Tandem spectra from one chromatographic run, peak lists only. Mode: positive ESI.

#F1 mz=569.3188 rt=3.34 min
# Product m/z	Relative intensity
569.313	100
562.992	8
364.953	9
249.107	5

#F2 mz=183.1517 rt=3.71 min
# Product m/z	Relative intensity
183.149	36
181.118	4
173.083	3
159.974	2
158.144	3
157.141	12
156.139	100
156.028	4
152.062	3
141.956	3
141.058	4
140.990	2
137.892	4
126.958	5
124.081	3
98.985	3

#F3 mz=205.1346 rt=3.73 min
# Product m/z	Relative intensity
205.132	100
196.131	1
195.072	1
193.083	1
179.123	5
178.120	37
145.100	2
144.055	1
134.018	1
130.083	1

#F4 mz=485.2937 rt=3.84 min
# Product m/z	Relative intensity
483.256	55
471.284	97
466.314	100
430.294	43
428.879	45
413.272	66
412.284	35
356.751	48
319.244	50
269.125	35
249.167	35
242.155	42
235.127	47
213.165	36
210.138	46
185.133	42
163.072	33
158.083	35

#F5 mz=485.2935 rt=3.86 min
# Product m/z	Relative intensity
483.238	29
472.359	30
470.299	40
467.328	29
466.314	50
465.259	26
435.158	30
431.298	29
414.285	39
413.270	100
412.285	62
319.234	29
269.196	26
261.166	35
205.129	40
199.148	30
166.090	29
117.020	35

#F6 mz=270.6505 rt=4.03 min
# Product m/z	Relative intensity
268.146	22
262.141	63
253.139	39
244.125	23
235.135	100
229.229	29
217.123	34
211.136	23
197.105	51
194.101	33
177.109	35
159.115	27
155.079	24
153.047	32
147.120	22
121.104	35
110.104	25
55.046	38

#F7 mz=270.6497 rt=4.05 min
# Product m/z	Relative intensity
262.142	77
255.207	58
254.125	48
253.137	100
244.130	53
243.057	48
235.135	69
231.137	93
222.133	50
184.076	50
183.116	46
161.133	41
161.098	52
156.066	53
153.049	50
145.105	42
141.075	46
108.086	74

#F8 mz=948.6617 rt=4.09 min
# Product m/z	Relative intensity
932.615	11
931.628	23
927.558	9
718.440	11
504.272	10
489.300	30
488.297	100
485.192	12
468.315	11
466.313	22
449.311	10
448.303	11
431.298	11
430.297	19
414.286	8
413.282	9
412.286	64
337.253	8

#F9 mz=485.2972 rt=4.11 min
# Product m/z	Relative intensity
470.291	55
467.320	16
466.314	60
448.297	17
431.300	33
430.296	53
414.280	21
413.271	49
412.284	100
338.261	23
337.250	92
319.241	51
227.180	15
227.143	15
209.133	29
189.166	15
175.148	17
159.117	15

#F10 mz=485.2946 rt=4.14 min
# Product m/z	Relative intensity
485.289	63
470.288	43
467.326	22
466.318	49
449.313	25
448.301	39
430.296	43
414.275	18
413.274	57
412.284	100
338.258	22
337.253	98
319.247	20
229.155	18
227.144	26
213.163	20
209.130	30
159.115	20

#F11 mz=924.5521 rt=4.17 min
# Product m/z	Relative intensity
923.009	21
922.009	60
789.978	10
677.979	5
504.263	9
490.302	6
489.296	29
488.298	100
466.317	24
463.249	6
460.232	7
459.233	20
449.315	6
448.297	7
430.295	18
413.180	38
412.283	21
337.256	7

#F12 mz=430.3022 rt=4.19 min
# Product m/z	Relative intensity
430.296	44
428.236	6
414.290	7
413.291	25
412.283	100
338.257	6
337.250	26
320.247	8
295.208	6
215.140	7
213.168	8
211.149	6
209.133	12
199.148	8
183.120	7
158.080	7
107.086	6
105.069	6

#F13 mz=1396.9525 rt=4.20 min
# Product m/z	Relative intensity
934.634	3
933.628	11
932.627	35
931.626	62
929.519	2
468.322	4
467.320	28
466.317	100
450.314	2
449.308	16
448.307	46
432.297	2
431.300	13
430.296	60
413.285	8
412.284	28
337.251	8
187.173	2

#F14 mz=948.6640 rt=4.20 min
# Product m/z	Relative intensity
932.631	8
931.626	11
718.449	4
717.950	4
505.265	5
504.265	10
489.301	20
488.299	100
483.344	5
467.320	4
466.316	14
448.306	8
431.298	4
430.295	17
414.287	3
413.287	12
412.285	30
337.253	7

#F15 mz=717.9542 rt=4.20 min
# Product m/z	Relative intensity
717.944	30
522.274	9
505.266	25
504.262	100
489.306	7
488.301	5
485.786	8
485.285	6
467.317	9
466.314	30
448.304	16
430.296	31
413.290	24
412.285	50
338.258	6
337.252	16
227.143	5
213.157	6

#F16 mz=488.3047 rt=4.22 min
# Product m/z	Relative intensity
488.300	100
486.259	4
485.790	7
485.288	6
470.286	2
450.236	2
442.277	2
434.242	3
431.303	6
431.269	3
430.292	4
415.278	2
413.273	7
412.284	8
337.256	5
319.242	3
227.180	3
161.100	2

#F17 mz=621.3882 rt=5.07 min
# Product m/z	Relative intensity
621.381	100
619.386	7
471.162	8
448.164	6
439.205	5
438.199	5
437.194	8
436.293	4
347.659	6
283.121	6
264.274	6

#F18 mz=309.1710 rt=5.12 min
# Product m/z	Relative intensity
309.168	100
307.223	2
307.182	3
263.124	11
191.109	3
168.010	3
157.124	2
155.088	3
133.107	3
129.093	3

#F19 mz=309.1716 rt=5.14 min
# Product m/z	Relative intensity
309.168	100
307.297	3
307.195	4
292.258	3
263.125	34
220.078	4
177.085	3
171.114	7
157.119	11
129.089	3
112.082	4

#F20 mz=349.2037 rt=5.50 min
# Product m/z	Relative intensity
347.218	100
329.151	53
327.131	51
326.014	83
309.149	74
291.161	88
254.053	72
213.109	51

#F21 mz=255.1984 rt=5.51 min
# Product m/z	Relative intensity
235.206	18
231.928	9
210.194	11
209.191	100
197.074	9
196.137	8
191.181	10
185.032	9
179.107	13
155.108	29
147.121	11
141.129	42
139.106	10
123.116	15
119.086	9
113.099	11
109.099	10
93.071	12

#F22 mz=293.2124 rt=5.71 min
# Product m/z	Relative intensity
293.209	100
291.191	18
277.192	4
275.199	10
263.137	4
253.103	3
236.106	4
235.217	6
201.002	5
167.068	6
130.077	7
123.046	4

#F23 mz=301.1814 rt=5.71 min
# Product m/z	Relative intensity
299.154	66
297.092	95
283.178	57
279.087	47
265.195	70
207.076	73
189.056	57
161.131	48
161.097	86
145.102	100
133.101	58
131.092	48
115.054	67

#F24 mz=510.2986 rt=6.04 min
# Product m/z	Relative intensity
510.304	53
492.354	52
413.256	32
382.375	50
338.667	47
330.275	37
329.271	100
311.267	83

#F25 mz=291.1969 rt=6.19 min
# Product m/z	Relative intensity
291.194	100
273.139	5
273.072	8
155.106	7

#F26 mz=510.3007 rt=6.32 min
# Product m/z	Relative intensity
510.296	57
490.269	19
432.225	22
413.270	29
329.267	100
311.257	33
293.061	22
255.235	23
237.223	26
219.209	34
156.032	22
147.035	24
107.087	25

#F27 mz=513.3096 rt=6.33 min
# Product m/z	Relative intensity
513.303	100
511.293	3
511.235	3
510.807	6
510.297	8
435.293	4
418.990	4
413.269	4
351.307	5
211.058	4
191.026	3
185.040	6
156.037	3
145.102	3
131.002	4

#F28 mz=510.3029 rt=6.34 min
# Product m/z	Relative intensity
507.322	34
415.991	44
413.261	36
385.472	49
329.265	52
311.256	84
310.106	44
265.136	30
247.157	44
237.218	100
219.211	47
186.189	44

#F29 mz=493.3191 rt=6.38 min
# Product m/z	Relative intensity
471.171	53
446.192	60
442.189	69
437.220	37
396.670	46
383.165	52
337.189	32
322.163	36
312.257	33
272.964	48
264.824	46
237.221	100
219.207	35
199.086	39
159.122	51
134.112	48
121.101	53
70.923	48

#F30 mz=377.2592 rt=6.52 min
# Product m/z	Relative intensity
377.256	100
375.251	2
295.193	3
293.211	3
270.999	3
270.037	3
209.004	2
187.079	2
169.084	2
155.042	4
154.042	7
154.025	12
153.041	97
137.014	3
136.014	27
117.071	3
110.034	12
95.087	4

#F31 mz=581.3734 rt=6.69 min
# Product m/z	Relative intensity
581.365	100
578.400	6
554.755	7
471.140	6
461.738	6

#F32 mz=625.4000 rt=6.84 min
# Product m/z	Relative intensity
625.392	100
623.434	1
622.442	2
571.986	2
339.164	1
338.218	1
301.174	1
287.153	2
259.095	2
228.145	1
215.087	2
200.101	2
193.086	2
186.089	2
158.110	2

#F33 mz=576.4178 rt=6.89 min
# Product m/z	Relative intensity
576.411	100
573.209	9
561.383	11
560.467	9
560.390	23
559.381	67
516.811	11
502.699	13
470.135	11
447.257	15
277.218	34
234.193	14
233.193	22
177.109	10
165.090	16
147.084	12
133.082	10
121.064	19

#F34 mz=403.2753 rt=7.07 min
# Product m/z	Relative intensity
403.272	60
401.284	5
385.195	8
381.201	7
363.163	6
341.187	6
313.199	8
281.260	8
259.165	5
154.027	15
153.041	100
145.106	7
144.083	6
136.013	30
129.016	6
110.035	28

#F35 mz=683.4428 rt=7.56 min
# Product m/z	Relative intensity
683.433	100
681.336	6
679.466	9
677.357	6
641.424	9
597.352	8
561.309	9
413.269	9
389.274	6
385.180	16
332.129	8
321.124	8
199.095	10

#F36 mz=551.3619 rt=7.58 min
# Product m/z	Relative intensity
551.355	100
549.354	2
521.257	2
495.332	3
466.258	2
447.218	4
425.218	3
337.215	2
326.070	2
300.031	3
265.127	2
215.089	2
186.085	3
171.100	3
156.074	4
112.051	2
105.071	3

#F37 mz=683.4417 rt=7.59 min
# Product m/z	Relative intensity
683.435	100
414.269	5
387.179	5
385.238	4
385.182	13
375.250	5
211.081	6

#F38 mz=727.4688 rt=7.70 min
# Product m/z	Relative intensity
727.460	100
723.520	5
699.314	5
571.538	5
425.212	4
177.119	4

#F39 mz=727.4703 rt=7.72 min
# Product m/z	Relative intensity
724.507	98
723.521	73
609.350	65
375.256	100
341.148	73
152.121	98

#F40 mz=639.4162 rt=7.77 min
# Product m/z	Relative intensity
637.361	87
636.443	52
582.358	52
553.310	100
514.985	73
513.267	63
447.242	69
345.120	73
314.219	55
287.142	71
274.132	55
271.157	53
215.086	66
186.090	96
184.109	85
121.097	62
121.062	62
109.102	52

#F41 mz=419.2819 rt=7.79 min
# Product m/z	Relative intensity
417.290	38
416.452	33
374.724	71
353.139	47
350.255	35
333.170	32
323.260	65
319.220	100
318.176	44
271.213	41
253.149	46
212.091	44
105.068	32

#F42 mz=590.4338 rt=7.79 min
# Product m/z	Relative intensity
590.426	100
587.241	11
576.409	10
575.397	14
574.405	23
573.396	52
447.257	14
379.296	10
293.171	10
291.230	16
290.085	11
251.096	14
247.203	30
197.077	14
177.110	15
175.986	13
161.100	10
121.066	42

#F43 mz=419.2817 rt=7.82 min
# Product m/z	Relative intensity
419.277	100
417.281	3
353.204	4
352.265	3
350.249	4
302.284	3
293.130	4
155.067	3
142.061	4
121.101	4
107.092	4

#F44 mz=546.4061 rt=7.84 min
# Product m/z	Relative intensity
546.399	100
544.439	19
530.381	74
529.376	66
504.832	18
425.209	18
403.233	22
393.475	18
315.188	21
291.230	23
248.209	18
247.206	64
215.146	22
209.120	23
147.082	29
146.093	18
133.085	34
121.064	50

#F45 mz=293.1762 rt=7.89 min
# Product m/z	Relative intensity
293.173	100
223.095	8
181.049	9

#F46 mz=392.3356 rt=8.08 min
# Product m/z	Relative intensity
332.230	8
324.258	11
323.256	28
322.253	53
294.173	9
293.172	50
196.109	12
186.130	9
185.095	8
182.093	7
169.091	10
167.033	11
158.104	11
150.026	9
149.023	100
143.085	15
123.086	8
81.886	10

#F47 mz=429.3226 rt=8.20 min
# Product m/z	Relative intensity
429.319	100
427.364	15
427.186	7
426.313	27
396.214	6
359.293	6
312.264	5
294.067	7
269.042	7
267.751	8
236.130	7
226.129	7
208.119	7
203.137	7
137.132	5
134.071	5
121.067	8
105.070	5

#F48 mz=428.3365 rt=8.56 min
# Product m/z	Relative intensity
428.332	100
426.323	11
426.218	12
425.335	9
425.252	9
413.376	8
354.674	9
324.272	15
314.287	8
311.298	16
205.195	7
201.170	7
185.127	8
159.115	11
151.080	8
119.085	8
105.069	74
95.094	8

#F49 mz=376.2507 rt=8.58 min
# Product m/z	Relative intensity
376.246	100
374.259	5
357.232	7
279.120	3
259.235	4
217.130	3
214.135	3
194.109	4
174.160	4
171.115	3
164.113	5
159.118	3
136.109	5
129.070	3
122.061	3
110.107	4
109.103	4
105.067	10

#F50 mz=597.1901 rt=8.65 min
# Product m/z	Relative intensity
597.185	100
573.184	25
572.191	28
571.190	31
570.196	25
569.190	67
568.145	26
551.178	37
501.162	21
499.164	28
498.166	28
497.162	37
496.157	25
484.142	28
482.144	26
470.128	24
469.125	21
468.130	35

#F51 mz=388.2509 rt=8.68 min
# Product m/z	Relative intensity
388.245	100
386.290	6
370.370	10
357.233	6
343.928	8
340.244	8
276.121	6
194.126	9
176.105	7
167.115	7
149.022	29

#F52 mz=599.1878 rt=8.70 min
# Product m/z	Relative intensity
599.182	67
597.271	26
597.184	100
573.183	10
571.181	24
569.190	19
553.279	11
552.179	10
500.158	10
499.159	17
497.163	12
485.142	10
483.132	14
482.144	16
481.137	10
472.116	13
470.122	11
468.127	22

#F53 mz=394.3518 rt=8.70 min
# Product m/z	Relative intensity
394.347	100
392.341	4
392.253	5
377.312	4
375.268	4
325.274	17
324.268	44
169.094	5
149.026	15
126.060	5
105.069	5

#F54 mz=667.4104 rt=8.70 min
# Product m/z	Relative intensity
667.404	100
665.543	7
665.464	5
665.373	5
665.141	6
663.427	5
573.461	7
496.294	12
495.289	13
459.437	6
415.272	6
413.188	7
311.257	17
155.106	8
127.042	14

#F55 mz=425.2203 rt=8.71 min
# Product m/z	Relative intensity
425.216	100
423.358	67
423.320	77
423.228	44
405.391	50
367.299	34
355.284	43
354.276	68
324.262	89
224.174	51
212.136	44
209.077	41
209.052	53
187.145	59
171.100	59
132.086	57
105.070	100
103.053	79

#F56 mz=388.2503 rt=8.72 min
# Product m/z	Relative intensity
388.245	100
386.305	11
329.175	6
285.192	8
167.030	6
149.026	8

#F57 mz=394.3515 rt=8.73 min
# Product m/z	Relative intensity
394.347	100
392.344	9
392.261	4
377.319	7
332.263	5
325.273	24
324.267	70
308.893	6
291.273	6
250.299	5
222.180	5
150.029	4
149.028	9
145.062	4
105.067	7

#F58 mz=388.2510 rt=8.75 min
# Product m/z	Relative intensity
388.246	100
386.225	4
386.195	6
385.179	4
367.235	5
355.037	5
323.228	5
312.141	4
246.213	5
231.102	6
167.036	4
149.091	4
149.024	15
134.096	6

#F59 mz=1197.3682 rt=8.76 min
# Product m/z	Relative intensity
1197.359	5
659.499	6
658.490	10
657.493	5
607.366	9
602.183	38
601.178	54
600.176	42
599.278	6
599.183	52
598.994	8
598.269	9
598.186	52
597.262	11
597.180	100
589.279	8
553.278	7

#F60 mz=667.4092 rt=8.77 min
# Product m/z	Relative intensity
667.404	100
654.623	6
651.413	4
646.447	4
496.292	7
495.294	20
492.804	6
486.138	7
442.265	6
425.207	4
414.185	7
413.181	20
389.260	5
369.296	7
311.258	5
228.167	7

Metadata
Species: Cyanobacteria
Acquired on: maXis
Preparation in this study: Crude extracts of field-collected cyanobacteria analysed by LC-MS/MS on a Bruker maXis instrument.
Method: maXis LC-MS/MS
Material: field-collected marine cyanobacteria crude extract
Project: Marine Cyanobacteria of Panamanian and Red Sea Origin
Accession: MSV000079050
